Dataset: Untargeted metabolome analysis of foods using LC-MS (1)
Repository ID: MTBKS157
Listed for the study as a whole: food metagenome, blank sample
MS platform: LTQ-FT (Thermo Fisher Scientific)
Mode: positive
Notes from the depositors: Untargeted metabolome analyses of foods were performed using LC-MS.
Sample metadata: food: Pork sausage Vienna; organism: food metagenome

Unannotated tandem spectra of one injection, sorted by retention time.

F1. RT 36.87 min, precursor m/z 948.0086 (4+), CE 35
561.405(0.10)
812.698(0.36)
832.351(0.15)
919.389(0.26)
1077.119(1.00)
1109.511(0.60)
1141.931(0.22)
1354.686(0.13)
1942.993(0.12)
1989.859(0.11)

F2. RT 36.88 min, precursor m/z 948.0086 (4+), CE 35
812.778(0.45)
919.605(0.18)
1077.375(1.00)
1109.173(0.10)
1109.874(0.45)
1142.038(0.25)
1225.883(0.11)
1886.924(0.22)
1898.937(0.09)
1965.775(0.09)

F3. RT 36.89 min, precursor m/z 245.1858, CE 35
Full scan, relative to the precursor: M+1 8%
85.965(1.00)
132.022(0.09)
184.978(0.03)
199.103(0.29)
227.067(0.27)

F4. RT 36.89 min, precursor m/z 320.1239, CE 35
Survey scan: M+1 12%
188.107(0.04)
205.111(0.13)
260.208(0.04)
274.196(0.16)
284.078(0.31)
285.154(0.13)
302.119(1.00)
303.092(0.05)

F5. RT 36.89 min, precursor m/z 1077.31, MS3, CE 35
895.335(0.84)
901.046(0.32)
931.260(0.33)
943.537(0.91)
979.546(0.73)
993.757(0.73)
1012.442(1.00)
1013.188(0.34)
1045.188(0.94)
1053.537(0.71)

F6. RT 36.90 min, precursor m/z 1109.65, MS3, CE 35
614.720(0.30)
928.652(0.21)
1001.292(0.23)
1036.300(0.26)
1039.091(0.16)
1044.881(1.00)
1045.542(0.26)
1077.128(0.91)
1085.530(0.19)
1099.850(0.18)

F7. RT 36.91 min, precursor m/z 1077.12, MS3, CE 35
673.187(0.30)
894.978(0.30)
912.174(0.57)
943.604(0.54)
944.300(0.31)
948.064(0.27)
961.354(0.34)
993.388(0.87)
1012.518(1.00)
1035.361(0.62)

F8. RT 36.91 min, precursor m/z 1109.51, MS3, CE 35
315.383(0.33)
519.171(0.60)
797.909(0.65)
856.072(0.73)
905.111(0.64)
928.866(0.26)
979.153(0.37)
1019.750(0.99)
1070.940(0.80)
1077.523(1.00)

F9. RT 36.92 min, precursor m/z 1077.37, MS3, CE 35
846.723(0.29)
895.096(0.46)
928.799(0.27)
943.637(1.00)
961.069(0.27)
979.245(0.38)
980.307(0.26)
1012.553(0.92)
1035.665(0.28)
1045.249(0.58)

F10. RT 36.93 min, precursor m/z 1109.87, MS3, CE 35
960.848(0.56)
994.196(0.24)
1022.204(0.22)
1035.954(0.33)
1044.911(1.00)
1045.629(0.46)
1048.313(0.17)
1076.998(0.63)
1077.938(0.28)
1100.082(0.45)

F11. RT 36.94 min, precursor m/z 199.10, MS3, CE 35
85.877(1.00)
154.004(0.20)

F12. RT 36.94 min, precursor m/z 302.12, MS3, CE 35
129.976(0.04)
188.068(0.03)
215.042(0.03)
229.053(0.12)
238.103(0.12)
258.182(0.18)
284.135(1.00)
285.057(0.28)

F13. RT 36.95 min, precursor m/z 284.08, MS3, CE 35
170.065(0.10)
186.989(0.03)
223.057(0.02)
238.134(0.43)
239.181(0.11)
241.949(0.02)
256.193(1.00)
267.177(0.04)

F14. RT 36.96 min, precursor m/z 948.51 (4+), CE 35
812.701(0.28)
1077.321(0.90)
1109.875(0.36)
1141.839(0.25)
1885.829(0.19)
1896.998(0.27)
1934.186(0.11)
1941.608(1.00)
1966.828(1.00)
1971.707(0.14)

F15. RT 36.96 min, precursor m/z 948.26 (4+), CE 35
812.730(0.50)
832.504(0.23)
1077.102(1.00)
1109.505(0.36)
1225.393(0.23)
1354.818(0.20)
1950.730(0.16)
1965.716(0.16)
1972.760(0.20)
1982.029(0.21)

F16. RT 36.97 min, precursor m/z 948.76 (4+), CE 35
812.732(0.60)
919.574(0.31)
1077.125(1.00)
1077.733(0.33)
1109.667(0.70)
1142.031(0.37)
1906.864(0.25)
1971.642(0.23)
1998.755(0.36)
1999.849(0.20)

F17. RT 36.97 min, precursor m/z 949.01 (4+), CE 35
812.729(0.74)
813.476(0.21)
832.671(0.21)
919.632(0.33)
1077.364(1.00)
1078.047(0.41)
1109.830(0.98)
1141.953(0.20)
1142.651(0.29)
1987.192(0.21)

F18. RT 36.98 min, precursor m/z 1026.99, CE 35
897.889(0.05)
931.667(0.05)
951.314(0.05)
971.651(0.05)
988.828(0.08)
994.319(0.33)
1004.928(0.13)
1007.450(0.05)
1008.152(0.06)
1010.640(1.00)

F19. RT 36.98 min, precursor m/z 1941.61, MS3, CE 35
1756.304(0.19)
1827.869(0.54)
1841.256(0.27)
1861.751(0.28)
1868.411(0.08)
1897.849(0.21)
1900.285(1.00)
1919.026(0.09)
1933.104(0.39)
1934.529(0.28)

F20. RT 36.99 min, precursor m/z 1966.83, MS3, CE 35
1827.652(0.79)
1895.080(1.00)
1918.739(0.37)
1934.022(0.24)
1937.501(0.36)
1938.650(0.26)
1942.140(0.26)
1953.986(0.24)
1960.388(0.42)
1963.404(0.23)

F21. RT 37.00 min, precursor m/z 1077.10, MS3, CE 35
772.021(0.29)
817.923(0.40)
832.119(0.31)
928.988(0.58)
943.561(0.34)
993.312(0.59)
1012.564(1.00)
1021.432(0.34)
1027.646(0.37)
1053.149(0.51)

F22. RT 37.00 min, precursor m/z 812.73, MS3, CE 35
546.999(0.55)
550.388(0.38)
586.298(0.13)
595.674(0.28)
663.484(0.15)
672.591(0.33)
721.149(1.00)
756.515(0.63)
769.523(0.52)
770.157(0.61)

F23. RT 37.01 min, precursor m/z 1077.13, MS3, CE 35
663.517(0.24)
895.363(0.66)
896.511(0.34)
899.084(0.21)
943.987(0.42)
979.519(0.45)
995.781(0.20)
1012.792(1.00)
1045.251(0.48)
1053.414(0.23)

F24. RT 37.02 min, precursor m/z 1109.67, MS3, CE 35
572.948(0.11)
929.342(0.19)
944.497(0.10)
946.754(0.10)
984.397(0.12)
993.748(0.28)
1045.108(0.58)
1071.557(0.10)
1077.390(1.00)
1085.814(0.26)

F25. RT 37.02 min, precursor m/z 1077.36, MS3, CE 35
663.490(0.18)
785.759(0.14)
847.121(0.17)
895.443(0.46)
943.792(1.00)
979.719(0.22)
1012.824(0.47)
1021.625(0.24)
1044.919(0.23)
1060.150(0.12)

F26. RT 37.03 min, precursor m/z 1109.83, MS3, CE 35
938.226(0.13)
979.866(0.13)
994.325(0.23)
1036.458(0.18)
1045.226(1.00)
1053.332(0.10)
1068.015(0.10)
1077.333(0.50)
1078.013(0.41)
1088.713(0.10)

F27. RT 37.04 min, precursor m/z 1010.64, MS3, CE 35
665.613(0.07)
917.922(0.11)
974.812(0.78)
991.394(1.00)
994.164(0.39)

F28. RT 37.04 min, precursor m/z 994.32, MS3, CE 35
320.216(0.09)
435.747(0.32)
584.369(0.15)
730.624(0.23)
750.241(0.07)
875.493(0.28)
936.920(0.09)
957.323(1.00)

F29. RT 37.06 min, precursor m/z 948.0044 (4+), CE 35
812.657(0.34)
912.868(0.10)
919.605(0.18)
1077.231(1.00)
1109.760(0.52)
1141.798(0.14)
1354.840(0.10)
1933.666(0.27)
1944.029(0.44)
1976.089(0.42)

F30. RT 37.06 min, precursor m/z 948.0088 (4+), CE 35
812.593(0.20)
919.678(0.20)
1077.374(0.86)
1109.724(0.52)
1142.328(0.18)
1919.858(0.68)
1955.276(1.00)
1963.176(0.42)
1970.032(0.30)
1973.774(0.16)

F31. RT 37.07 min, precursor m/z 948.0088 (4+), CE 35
812.625(0.40)
919.479(0.19)
928.703(0.10)
1077.073(1.00)
1109.542(0.54)
1141.827(0.19)
1225.688(0.10)
1354.732(0.16)
1937.023(0.22)
1998.718(0.13)

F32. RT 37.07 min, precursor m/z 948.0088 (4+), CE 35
561.343(0.08)
812.830(0.44)
832.569(0.09)
919.581(0.25)
1077.489(1.00)
1109.798(0.39)
1110.438(0.11)
1142.359(0.16)
1354.727(0.09)
1922.621(0.07)

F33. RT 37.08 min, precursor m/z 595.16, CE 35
378.190(0.07)
457.165(0.23)
473.405(0.14)
475.026(0.10)
511.084(0.15)
529.227(0.10)
559.201(0.15)
573.226(0.05)
577.160(1.00)
582.245(0.05)

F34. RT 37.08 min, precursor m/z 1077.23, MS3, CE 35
895.166(0.28)
895.774(0.11)
943.783(1.00)
979.328(0.13)
993.604(0.16)
1003.205(0.19)
1012.378(0.51)
1021.623(0.17)
1053.738(0.31)
1062.704(0.12)

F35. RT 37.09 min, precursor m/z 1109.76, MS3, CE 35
901.508(0.12)
928.951(0.09)
961.392(0.09)
969.657(0.13)
994.028(0.15)
1002.427(0.12)
1044.888(1.00)
1067.715(0.10)
1077.281(0.33)
1094.999(0.09)

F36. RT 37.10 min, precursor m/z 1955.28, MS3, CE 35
1768.138(0.06)
1843.399(0.08)
1844.830(0.82)
1852.397(0.05)
1855.595(0.11)
1906.089(0.15)
1910.183(0.42)
1912.762(0.04)
1916.352(1.00)
1946.475(0.20)

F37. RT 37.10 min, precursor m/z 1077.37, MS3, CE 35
887.687(0.28)
895.248(0.37)
928.631(0.26)
943.917(0.30)
979.411(1.00)
980.258(0.34)
993.427(0.25)
1012.525(0.28)
1033.767(0.27)
1068.427(0.24)

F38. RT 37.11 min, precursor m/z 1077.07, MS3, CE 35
576.585(0.31)
818.108(1.00)
846.543(0.79)
978.976(0.63)
1012.460(0.78)
1020.700(0.60)
1021.471(0.34)
1044.978(0.34)
1053.504(0.32)
1068.012(0.64)

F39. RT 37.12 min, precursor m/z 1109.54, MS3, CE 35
672.380(0.22)
905.306(0.16)
928.881(0.23)
1001.323(0.14)
1003.052(0.19)
1044.874(1.00)
1047.874(0.16)
1067.739(0.26)
1076.823(0.25)
1085.878(0.18)

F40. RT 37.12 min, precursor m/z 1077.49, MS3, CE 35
617.584(0.21)
727.304(0.28)
831.221(0.21)
847.679(0.21)
895.259(1.00)
929.820(0.22)
943.971(0.70)
979.676(0.45)
1012.914(0.30)
1045.022(0.91)

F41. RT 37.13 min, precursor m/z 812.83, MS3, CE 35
547.038(0.86)
548.036(0.29)
550.468(0.65)
672.522(0.38)
721.176(0.92)
756.992(0.93)
761.176(0.28)
769.569(0.28)
770.239(1.00)
789.132(0.47)

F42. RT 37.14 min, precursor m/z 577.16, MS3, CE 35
409.322(0.16)
457.174(1.00)
481.192(0.08)
499.231(0.27)
511.294(0.26)
529.291(0.48)
541.456(0.34)
559.343(0.78)

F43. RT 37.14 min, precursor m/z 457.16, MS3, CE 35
325.327(0.10)
347.003(0.12)
379.141(1.00)
409.063(0.85)
421.096(0.11)
439.308(0.38)

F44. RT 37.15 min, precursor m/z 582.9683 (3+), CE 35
248.033(0.04)
534.407(0.06)
547.591(0.27)
562.546(0.05)
693.945(0.06)
750.614(1.00)
792.041(0.04)
801.018(0.47)
801.647(0.21)
829.469(0.17)

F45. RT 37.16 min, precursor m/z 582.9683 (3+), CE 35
248.098(0.05)
534.527(0.10)
547.500(0.31)
694.131(0.11)
750.694(1.00)
751.611(0.05)
800.983(0.49)
801.608(0.44)
829.369(0.11)
830.069(0.23)

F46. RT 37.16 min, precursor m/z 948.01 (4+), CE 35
1077.045(0.26)
1109.436(0.29)
1141.858(0.25)
1874.650(0.34)
1889.903(0.30)
1890.533(0.29)
1909.626(0.92)
1958.849(0.55)
1989.880(0.43)
1999.175(1.00)

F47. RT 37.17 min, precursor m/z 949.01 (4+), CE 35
812.666(0.29)
813.307(0.19)
919.707(0.19)
1077.567(1.00)
1109.665(0.34)
1110.323(0.27)
1142.160(0.21)
1784.049(0.16)
1967.254(0.14)
1995.895(0.14)

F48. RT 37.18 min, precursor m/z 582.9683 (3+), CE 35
248.163(0.07)
547.740(0.32)
644.673(0.05)
694.074(0.15)
750.635(1.00)
751.510(0.23)
801.168(0.73)
802.153(0.31)
829.663(0.24)
830.640(0.08)

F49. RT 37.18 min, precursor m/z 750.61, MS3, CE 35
575.398(0.45)
644.551(0.54)
677.241(0.56)
684.576(0.55)
692.035(0.41)
693.698(0.48)
698.548(0.40)
701.716(0.50)
728.077(1.00)
732.776(0.31)

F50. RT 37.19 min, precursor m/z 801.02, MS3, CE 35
576.560(0.89)
693.838(0.75)
695.064(0.53)
699.149(0.47)
730.387(1.00)
744.557(0.64)
767.562(0.49)
778.624(0.57)
786.753(0.44)
792.183(0.62)

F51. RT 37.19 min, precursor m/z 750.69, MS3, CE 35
575.543(0.61)
629.170(0.57)
643.937(0.58)
648.541(0.64)
677.384(0.63)
684.251(0.54)
694.211(0.59)
715.152(0.65)
736.409(0.55)
742.159(1.00)

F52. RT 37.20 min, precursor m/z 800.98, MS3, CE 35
651.548(0.49)
677.232(0.58)
685.045(0.66)
694.392(0.49)
727.756(0.62)
735.650(0.55)
744.982(0.70)
778.426(0.87)
779.407(0.56)
787.089(1.00)

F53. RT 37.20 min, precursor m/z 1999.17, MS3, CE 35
1898.746(0.07)
1911.527(0.06)
1912.626(0.12)
1965.126(0.32)
1967.578(0.63)
1968.224(0.11)
1987.949(0.28)
1993.098(0.24)
1995.155(0.18)
1996.330(1.00)

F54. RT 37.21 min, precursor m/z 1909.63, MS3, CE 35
1677.169(0.13)
1699.302(0.92)
1747.778(0.21)
1838.672(0.12)
1847.628(0.19)
1851.681(0.42)
1853.615(1.00)
1875.145(0.15)
1895.793(0.49)
1902.561(0.13)

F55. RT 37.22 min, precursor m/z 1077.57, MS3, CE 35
550.546(0.24)
905.831(0.23)
931.629(0.20)
943.730(0.71)
984.282(0.24)
993.898(0.47)
1012.994(1.00)
1015.323(0.23)
1026.008(0.19)
1045.072(0.35)

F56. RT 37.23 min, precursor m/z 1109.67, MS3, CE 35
465.226(0.11)
989.483(0.09)
1013.556(0.15)
1022.549(0.22)
1045.369(0.62)
1077.510(1.00)
1100.826(0.43)

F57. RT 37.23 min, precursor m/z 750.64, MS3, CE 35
342.076(0.50)
441.272(0.35)
556.245(0.74)
566.899(0.19)
630.465(0.23)
684.731(0.22)
701.042(0.63)
733.172(0.19)
736.802(0.47)
741.564(1.00)

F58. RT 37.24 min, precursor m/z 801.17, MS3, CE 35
694.123(0.80)
698.769(0.31)
699.572(1.00)
733.580(0.37)
741.758(0.33)
744.273(0.57)
775.032(0.37)
778.223(0.46)
787.452(0.57)
792.401(0.55)

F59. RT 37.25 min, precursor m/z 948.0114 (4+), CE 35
812.575(0.29)
919.084(0.19)
1076.953(0.64)
1109.485(0.45)
1141.793(0.24)
1894.014(0.28)
1916.787(0.39)
1951.779(0.22)
1954.290(0.71)
1980.494(1.00)

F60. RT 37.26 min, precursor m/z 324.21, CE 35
212.186(0.03)
268.135(1.00)

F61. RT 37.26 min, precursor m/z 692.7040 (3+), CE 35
844.760(0.46)
908.599(0.38)
1832.687(0.20)
1901.756(0.27)
1916.898(0.52)
1948.227(1.00)
1952.074(0.49)
1965.086(0.22)
1971.077(0.57)
1990.423(0.26)

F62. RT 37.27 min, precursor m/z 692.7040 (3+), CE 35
1888.654(0.09)
1938.418(0.56)
1962.502(1.00)
1969.260(0.93)
1974.684(0.38)
1978.999(0.16)
1982.695(0.22)
1984.497(0.25)
1989.829(0.50)
1994.408(0.11)

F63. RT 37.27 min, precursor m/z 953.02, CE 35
734.099(0.25)
873.503(0.26)
878.100(0.54)
896.531(0.40)
909.071(0.75)
911.519(0.76)
912.640(0.34)
920.256(0.40)
922.578(0.56)
929.156(1.00)

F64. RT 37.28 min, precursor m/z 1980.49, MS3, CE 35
1819.091(0.10)
1896.881(0.37)
1903.072(0.25)
1929.175(0.06)
1930.915(0.06)
1940.565(0.28)
1947.805(0.09)
1955.587(0.46)
1958.677(0.25)
1963.663(1.00)

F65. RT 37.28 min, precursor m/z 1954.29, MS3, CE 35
1713.089(0.25)
1845.534(0.66)
1879.135(0.37)
1891.752(0.56)
1894.441(0.24)
1905.960(0.83)
1914.755(1.00)
1918.206(0.20)
1951.007(0.30)
1952.464(0.17)

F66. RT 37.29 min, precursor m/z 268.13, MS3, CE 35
212.127(1.00)
252.243(0.05)

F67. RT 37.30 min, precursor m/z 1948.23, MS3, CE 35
1845.586(0.19)
1865.197(1.00)
1894.749(0.70)
1904.559(0.29)
1910.251(0.34)
1912.245(0.28)
1928.243(0.27)
1928.938(0.32)
1938.723(0.21)
1942.092(0.48)

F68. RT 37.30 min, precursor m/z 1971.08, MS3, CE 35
1737.183(0.47)
1764.560(0.98)
1778.788(0.68)
1856.897(0.94)
1890.428(0.72)
1935.880(0.95)
1949.615(1.00)
1954.477(0.61)
1957.425(0.81)
1964.261(0.89)

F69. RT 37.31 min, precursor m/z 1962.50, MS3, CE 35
1775.203(0.35)
1829.524(0.10)
1880.865(0.41)
1896.417(0.09)
1917.389(0.09)
1922.858(0.23)
1926.747(0.17)
1942.470(0.15)
1949.155(1.00)
1959.328(0.21)

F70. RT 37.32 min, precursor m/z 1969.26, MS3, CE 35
1840.771(0.41)
1858.611(0.23)
1861.212(0.19)
1908.200(0.24)
1920.326(0.55)
1930.602(0.20)
1959.509(1.00)
1961.287(0.49)
1962.453(0.93)
1965.908(0.20)

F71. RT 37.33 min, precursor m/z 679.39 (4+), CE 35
463.134(0.64)
513.512(0.33)
647.395(0.41)
650.618(0.48)
659.178(1.00)
846.521(0.70)
895.555(0.73)
896.367(0.44)
924.651(0.33)
925.744(0.32)

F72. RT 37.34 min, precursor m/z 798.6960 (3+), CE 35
687.733(0.19)
706.300(0.19)
744.232(0.51)
745.014(0.24)
844.873(0.48)
845.665(0.38)
908.273(0.29)
1788.519(0.22)
1987.661(1.00)
1993.193(0.18)

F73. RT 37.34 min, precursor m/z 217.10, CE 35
143.975(1.00)
171.076(0.21)
173.004(0.24)
188.047(0.03)
199.058(0.02)
200.090(0.04)

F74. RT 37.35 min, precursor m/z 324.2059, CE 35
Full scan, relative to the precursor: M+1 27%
212.150(0.02)
268.132(1.00)

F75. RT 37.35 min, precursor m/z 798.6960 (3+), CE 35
651.781(0.39)
687.593(0.24)
744.004(1.00)
744.620(0.55)
777.450(0.53)
845.269(0.88)
908.273(0.35)
1103.380(0.39)
1789.766(0.25)
1945.955(0.47)

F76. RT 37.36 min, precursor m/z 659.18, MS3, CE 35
294.337(0.20)
365.411(0.43)
393.179(0.11)
394.438(0.16)
463.093(0.24)
610.835(1.00)
628.975(0.11)
636.065(0.13)
641.650(0.17)
650.211(0.25)

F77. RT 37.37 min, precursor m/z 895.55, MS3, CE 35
409.980(0.10)
523.775(0.13)
653.449(0.17)
686.386(0.41)
699.615(0.08)
740.347(0.42)
864.853(1.00)
881.940(0.35)

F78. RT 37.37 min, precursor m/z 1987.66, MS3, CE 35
1865.080(0.11)
1913.946(0.14)
1935.031(0.18)
1945.083(1.00)
1947.816(0.23)
1952.078(0.20)
1960.225(0.41)
1965.364(0.44)
1971.145(0.69)
1979.568(0.09)

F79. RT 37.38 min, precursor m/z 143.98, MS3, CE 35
126.906(1.00)

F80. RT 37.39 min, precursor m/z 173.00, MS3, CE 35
129.079(0.02)
131.953(0.08)
146.049(0.03)
155.055(0.07)
156.084(1.00)

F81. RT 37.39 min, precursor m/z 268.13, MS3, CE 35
212.019(1.00)
252.211(0.07)

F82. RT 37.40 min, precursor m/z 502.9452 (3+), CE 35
407.104(0.13)
445.717(0.14)
574.520(0.14)
610.160(0.18)
650.419(0.08)
658.658(0.15)
667.701(1.00)
668.529(0.11)
681.051(0.24)
681.776(0.21)

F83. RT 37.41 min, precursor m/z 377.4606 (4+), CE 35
173.939(0.03)
365.864(0.07)
367.181(0.02)
407.261(0.05)
439.549(0.02)
445.597(1.00)
489.363(0.04)

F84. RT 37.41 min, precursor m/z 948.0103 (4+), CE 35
812.690(0.46)
919.492(0.22)
1077.269(1.00)
1109.536(0.48)
1110.157(0.11)
1141.948(0.17)
1225.681(0.11)
1354.775(0.14)
1976.785(0.13)
1995.952(0.18)

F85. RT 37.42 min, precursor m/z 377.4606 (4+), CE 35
365.755(0.05)
407.240(0.04)
439.686(0.03)
445.622(1.00)
489.362(0.03)

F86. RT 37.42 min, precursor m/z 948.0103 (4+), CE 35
812.793(0.20)
1077.370(0.48)
1109.888(0.26)
1142.075(0.12)
1885.742(0.60)
1897.815(0.12)
1965.988(0.36)
1979.864(1.00)
1987.620(0.78)
1995.728(0.99)

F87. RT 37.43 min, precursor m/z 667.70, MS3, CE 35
501.564(0.11)
536.952(0.09)
594.787(0.90)
603.456(0.36)
610.064(0.11)
610.684(0.18)
650.341(0.28)
651.111(0.13)
658.603(1.00)
659.470(0.11)

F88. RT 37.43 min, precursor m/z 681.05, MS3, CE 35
359.974(0.60)
444.975(0.34)
536.993(1.00)
565.223(0.24)
594.226(0.29)
595.054(0.53)
607.553(0.34)
634.094(0.36)
667.573(0.24)
672.456(0.26)

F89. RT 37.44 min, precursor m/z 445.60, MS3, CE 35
187.071(0.05)
342.752(0.11)
383.527(0.11)
389.931(0.10)
401.981(0.05)
407.176(1.00)
407.866(0.18)
409.280(0.05)
433.743(0.08)
439.489(0.42)

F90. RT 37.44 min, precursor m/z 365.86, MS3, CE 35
130.037(0.10)
147.067(0.27)
241.283(0.49)
312.252(0.22)
313.195(0.11)
329.750(0.60)
334.235(0.97)
349.934(1.00)
354.681(0.86)

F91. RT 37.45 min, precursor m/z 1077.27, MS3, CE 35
769.502(0.69)
790.897(0.27)
846.956(0.24)
895.260(0.59)
943.964(0.52)
979.117(0.39)
1012.935(0.70)
1021.058(0.57)
1045.252(0.72)
1053.879(1.00)

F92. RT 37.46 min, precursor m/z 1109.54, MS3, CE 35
894.908(0.38)
960.003(0.31)
973.781(0.52)
993.305(0.79)
1044.804(1.00)
1045.567(0.97)
1068.238(0.27)
1077.658(0.52)
1079.874(0.45)
1086.184(0.41)

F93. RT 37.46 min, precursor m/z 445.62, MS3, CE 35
342.763(0.09)
346.310(0.05)
383.404(0.16)
384.073(0.05)
389.858(0.09)
391.110(0.06)
407.227(1.00)
433.791(0.23)
434.556(0.06)
439.564(0.36)

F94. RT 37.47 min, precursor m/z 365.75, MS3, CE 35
241.007(0.09)
242.076(0.10)
282.402(0.05)
312.117(0.17)
312.988(0.23)
345.764(0.88)
350.628(1.00)
354.414(0.31)
355.136(0.95)
357.109(0.94)

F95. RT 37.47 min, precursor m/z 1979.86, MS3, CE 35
1858.115(0.71)
1869.912(0.18)
1896.620(0.16)
1905.477(0.17)
1917.971(0.21)
1920.717(0.18)
1935.287(0.20)
1972.235(0.39)
1978.205(0.22)
1979.830(1.00)

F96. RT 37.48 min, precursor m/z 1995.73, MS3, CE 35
1775.766(0.22)
1823.886(0.03)
1858.433(0.19)
1884.977(0.03)
1894.900(0.03)
1924.019(0.04)
1931.588(1.00)
1945.341(0.06)
1946.236(0.10)
1985.521(0.07)

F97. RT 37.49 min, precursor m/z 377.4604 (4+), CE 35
173.847(0.02)
365.716(0.05)
407.227(0.04)
439.697(0.03)
445.576(1.00)
489.198(0.03)

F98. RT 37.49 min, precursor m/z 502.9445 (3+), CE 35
445.591(0.50)
610.211(0.35)
650.262(0.14)
658.824(0.28)
659.633(0.14)
667.426(1.00)
668.197(0.98)
681.134(0.83)
681.992(0.17)
690.093(0.25)

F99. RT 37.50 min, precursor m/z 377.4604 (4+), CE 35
173.799(0.03)
365.773(0.02)
445.604(1.00)
489.208(0.05)

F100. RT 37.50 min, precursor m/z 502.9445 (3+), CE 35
429.278(0.12)
445.419(0.29)
454.058(0.16)
574.724(0.16)
610.177(0.26)
667.466(0.95)
668.128(1.00)
681.121(0.52)
682.061(0.17)
690.100(0.21)

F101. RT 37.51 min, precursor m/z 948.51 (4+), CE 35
561.356(0.11)
812.726(0.49)
919.353(0.16)
1077.267(1.00)
1078.885(0.14)
1109.697(0.55)
1142.239(0.22)
1354.707(0.15)
1992.794(0.34)
1995.114(0.12)

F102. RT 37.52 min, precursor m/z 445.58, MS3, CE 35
260.035(0.04)
342.743(0.11)
383.644(0.28)
389.805(0.04)
401.259(0.08)
407.130(1.00)
407.782(0.12)
433.698(0.19)
434.386(0.12)
439.542(0.31)

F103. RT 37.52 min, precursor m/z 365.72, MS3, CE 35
129.216(0.71)
147.030(0.18)
247.251(0.23)
312.011(0.21)
341.389(1.00)
342.389(0.29)
351.204(0.82)
355.290(0.76)

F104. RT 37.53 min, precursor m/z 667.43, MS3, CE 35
301.305(0.07)
504.208(0.10)
536.932(0.12)
583.973(0.22)
586.044(0.08)
594.698(1.00)
603.759(0.24)
609.993(0.69)
658.563(0.66)
659.232(0.42)

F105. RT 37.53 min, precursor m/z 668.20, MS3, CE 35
453.892(0.08)
518.009(0.15)
594.650(0.55)
601.087(0.08)
603.704(0.28)
604.522(0.08)
610.296(0.51)
650.291(0.08)
658.589(1.00)
659.746(0.13)

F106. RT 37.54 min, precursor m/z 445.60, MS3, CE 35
333.945(0.12)
342.780(0.10)
383.868(0.14)
390.167(0.08)
407.106(1.00)
407.848(0.32)
424.920(0.10)
433.789(0.29)
434.762(0.18)
439.573(0.22)

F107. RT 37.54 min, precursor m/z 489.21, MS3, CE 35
320.292(0.11)
351.282(0.11)
407.104(1.00)
408.318(0.34)
445.838(0.35)
458.624(0.75)

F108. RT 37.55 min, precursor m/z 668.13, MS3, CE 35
519.011(0.26)
538.185(0.20)
585.762(0.41)
594.580(0.70)
603.693(0.79)
610.200(0.66)
611.160(0.30)
651.499(0.19)
658.458(1.00)
659.121(0.84)

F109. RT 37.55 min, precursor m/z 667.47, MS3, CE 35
455.071(0.16)
574.640(0.13)
586.665(0.25)
594.412(0.60)
595.078(1.00)
603.527(0.82)
604.377(0.24)
609.841(0.39)
649.985(0.39)
658.676(0.85)

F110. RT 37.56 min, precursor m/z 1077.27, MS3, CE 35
769.500(0.43)
895.343(0.32)
929.942(0.40)
943.744(1.00)
965.569(0.25)
974.634(0.34)
1012.636(0.69)
1028.222(0.58)
1044.801(0.89)
1060.195(0.24)

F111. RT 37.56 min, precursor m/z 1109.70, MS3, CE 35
734.430(0.23)
818.693(0.26)
894.894(0.20)
928.689(0.25)
1012.431(0.44)
1035.688(0.47)
1044.592(0.70)
1045.385(1.00)
1077.264(0.90)
1095.601(0.32)

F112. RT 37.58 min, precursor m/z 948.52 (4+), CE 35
812.675(0.38)
1077.229(0.69)
1077.947(0.14)
1109.732(0.35)
1142.072(0.15)
1858.542(0.89)
1966.916(0.25)
1972.076(0.38)
1975.287(1.00)
1993.073(0.26)

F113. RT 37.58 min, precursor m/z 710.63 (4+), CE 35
653.247(0.29)
697.320(1.00)
701.498(0.65)
719.166(0.39)
775.618(0.93)
1077.935(0.39)
1862.341(0.71)
1940.579(0.36)
1969.802(0.32)
1971.573(0.35)

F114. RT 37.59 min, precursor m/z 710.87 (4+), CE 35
697.358(0.61)
701.697(0.99)
775.787(0.80)
978.656(0.31)
1784.928(0.69)
1844.361(0.54)
1953.334(0.60)
1984.790(0.43)
1990.341(0.38)
1999.775(1.00)

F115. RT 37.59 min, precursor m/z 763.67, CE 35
705.320(0.59)
709.751(0.51)
717.226(0.57)
730.862(0.90)
731.476(0.77)
742.672(0.46)
745.207(1.00)
745.960(0.52)
749.417(0.58)
750.725(0.71)

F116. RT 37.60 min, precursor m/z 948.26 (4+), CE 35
812.656(0.36)
919.380(0.44)
1077.105(1.00)
1078.495(0.47)
1109.397(0.66)
1142.094(0.30)
1918.030(0.50)
1987.662(0.17)
1988.919(0.37)
1995.772(0.35)

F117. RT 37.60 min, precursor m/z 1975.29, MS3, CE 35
1877.120(0.32)
1894.471(0.31)
1908.900(0.48)
1913.299(0.90)
1929.399(0.27)
1940.517(0.37)
1951.274(0.50)
1955.536(1.00)
1962.949(0.22)
1967.436(0.64)

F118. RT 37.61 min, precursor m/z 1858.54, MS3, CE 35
796.656(0.09)
1709.560(0.33)
1756.891(0.11)
1771.936(0.15)
1820.677(1.00)
1832.183(0.09)
1834.430(0.14)
1844.296(0.36)
1847.704(0.81)
1854.433(0.23)
